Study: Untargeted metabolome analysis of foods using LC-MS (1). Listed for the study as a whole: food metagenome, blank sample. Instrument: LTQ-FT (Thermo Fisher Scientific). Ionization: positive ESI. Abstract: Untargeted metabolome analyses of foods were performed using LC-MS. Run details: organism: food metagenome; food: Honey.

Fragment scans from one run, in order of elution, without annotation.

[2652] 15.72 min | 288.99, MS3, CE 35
mz,intensity
116.625,6
126.822,17
138.784,3
144.943,9
153.081,7
165.095,6
190.970,4
195.457,4
199.285,14
200.933,8
203.265,3
210.948,4
223.225,6
225.256,7
229.023,6
230.997,4
243.165,13
247.308,7
253.135,17
261.105,20
271.033,100

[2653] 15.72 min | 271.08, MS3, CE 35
mz,intensity
92.881,4
98.691,8
111.089,23
118.884,8
141.199,4
159.100,6
162.919,17
167.168,10
172.997,4
177.228,18
180.905,25
183.171,3
188.185,6
194.916,6
207.188,10
209.000,6
211.253,30
223.185,17
225.230,15
235.073,8
239.243,9
241.096,30
243.008,29
253.139,100

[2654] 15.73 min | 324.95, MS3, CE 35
mz,intensity
114.815,50
149.081,86
205.087,48
229.142,56
240.152,36
251.240,69
255.392,55
297.157,100

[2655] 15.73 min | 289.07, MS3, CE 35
mz,intensity
153.262,100

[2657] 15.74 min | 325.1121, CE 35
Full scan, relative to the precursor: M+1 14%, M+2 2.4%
mz,intensity
126.988,5
144.902,6
162.911,12
253.041,7
258.829,14
271.140,19
288.769,100
307.133,11

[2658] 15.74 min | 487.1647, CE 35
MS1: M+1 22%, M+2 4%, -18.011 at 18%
mz,intensity
162.834,4
253.067,3
258.963,5
271.065,8
288.160,6
288.989,20
307.098,7
325.020,100
451.208,3
468.783,4

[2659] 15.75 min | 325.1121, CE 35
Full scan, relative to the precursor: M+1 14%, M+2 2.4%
mz,intensity
162.852,6
163.851,7
236.122,5
247.832,4
253.838,10
258.854,4
259.717,12
268.236,9
272.120,23
280.270,3
289.336,20
290.014,100
308.128,24

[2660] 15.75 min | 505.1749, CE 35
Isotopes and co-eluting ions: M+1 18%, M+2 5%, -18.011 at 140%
mz,intensity
196.064,11
239.127,5
242.841,12
253.271,6
279.750,8
301.303,9
322.970,4
324.987,100
326.190,21
335.268,8
337.307,4
342.209,6
343.061,35
347.374,13
353.231,4
360.298,6
361.219,12
377.325,12
384.162,5
409.460,3
433.252,5
445.386,14
459.182,19
460.298,4
461.501,4
468.009,6
469.252,15
477.380,7
486.496,66
487.261,92
488.218,27

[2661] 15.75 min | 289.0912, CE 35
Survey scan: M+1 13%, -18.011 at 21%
mz,intensity
98.966,8
126.912,41
144.993,14
162.841,5
165.062,4
181.149,3
183.074,3
189.054,3
193.175,7
198.993,9
211.118,11
217.138,3
223.129,7
225.012,10
228.939,9
235.079,7
241.011,9
243.025,10
253.047,32
259.032,3
261.011,5
271.084,100
280.168,6

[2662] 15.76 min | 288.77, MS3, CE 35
mz,intensity
114.961,8
117.274,3
127.160,18
133.172,6
145.051,4
152.948,6
155.658,12
163.039,4
165.079,27
170.635,9
186.811,29
188.808,13
194.913,10
199.125,28
210.785,19
212.108,7
213.121,9
222.898,9
224.846,24
229.118,19
241.092,36
243.185,23
252.931,52
258.989,13
271.150,100

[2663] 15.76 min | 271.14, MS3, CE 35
mz,intensity
80.857,4
96.978,8
98.841,8
108.601,6
111.098,8
126.977,16
142.777,4
145.051,26
151.006,12
165.039,8
172.932,11
174.935,8
179.116,10
180.972,18
182.899,7
188.988,5
193.114,45
195.139,4
207.137,12
210.862,4
213.146,4
217.001,10
223.204,16
224.896,14
235.033,8
241.052,69
243.117,7
253.061,100

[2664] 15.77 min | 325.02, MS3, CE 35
mz,intensity
144.807,13
160.951,6
162.691,3
174.970,5
210.908,5
225.008,4
253.182,19
258.743,39
269.143,5
271.306,12
288.872,100
307.204,20
